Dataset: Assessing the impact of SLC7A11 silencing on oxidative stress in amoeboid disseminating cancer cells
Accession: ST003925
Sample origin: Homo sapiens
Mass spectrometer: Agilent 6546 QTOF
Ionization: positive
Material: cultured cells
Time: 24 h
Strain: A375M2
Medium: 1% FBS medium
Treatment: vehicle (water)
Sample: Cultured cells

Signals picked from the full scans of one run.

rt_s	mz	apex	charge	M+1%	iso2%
12	567.366	1.7e4	1	36	-
12	534.445	7.1e3	-	-	-
12	772.609	6.6e3	1	46	-
13	777.567	1.1e4	-	-	-
14	226.950	1.6e4	-	-	-
14	329.212	9.6e3	-	-	-
14	659.512	8.4e3	-	-	-
14	664.495	7.7e3	-	-	-
14	572.376	6.3e3	-	-	-
14	517.416	5.4e3	-	-	-
15	288.920	3.5e4	-	-	-
15	101.107	1.4e4	-	-	-
15	525.285	1.2e4	1	23	-
15	104.106	1.2e4	-	-	-
15	432.278	1.0e4	-	-	-
15	134.099	1.0e4	-	-	-
15	396.258	9.1e3	-	-	-
15	388.252	8.2e3	-	-	-
15	465.317	7.4e3	1	32	-
15	564.355	6.5e3	-	-	-
15	657.363	6.3e3	-	-	-
16	453.316	2.4e4	-	-	-
16	220.933	1.5e4	-	-	-
16	271.212	1.3e4	-	-	-
16	222.101	1.2e4	-	-	-
16	116.088	6.9e3	-	-	-
16	480.848	6.5e3	-	-	-
16	334.913	6.5e3	-	-	-
16	224.099	6.1e3	-	-	-
16	254.185	5.8e3	-	-	-
17	282.903	2.1e4	-	-	-
17	300.336	1.7e4	1	27	-
17	103.955	1.5e4	-	-	-
17	266.926	8.9e3	-	-	-
17	396.883	8.0e3	-	-	-
18	110.008	3.0e4	-	-	-
18	344.874	3.0e4	-	-	-
18	140.916	2.8e4	-	-	-
18	328.896	1.7e4	-	-	-
18	355.367	1.4e4	1	22	-
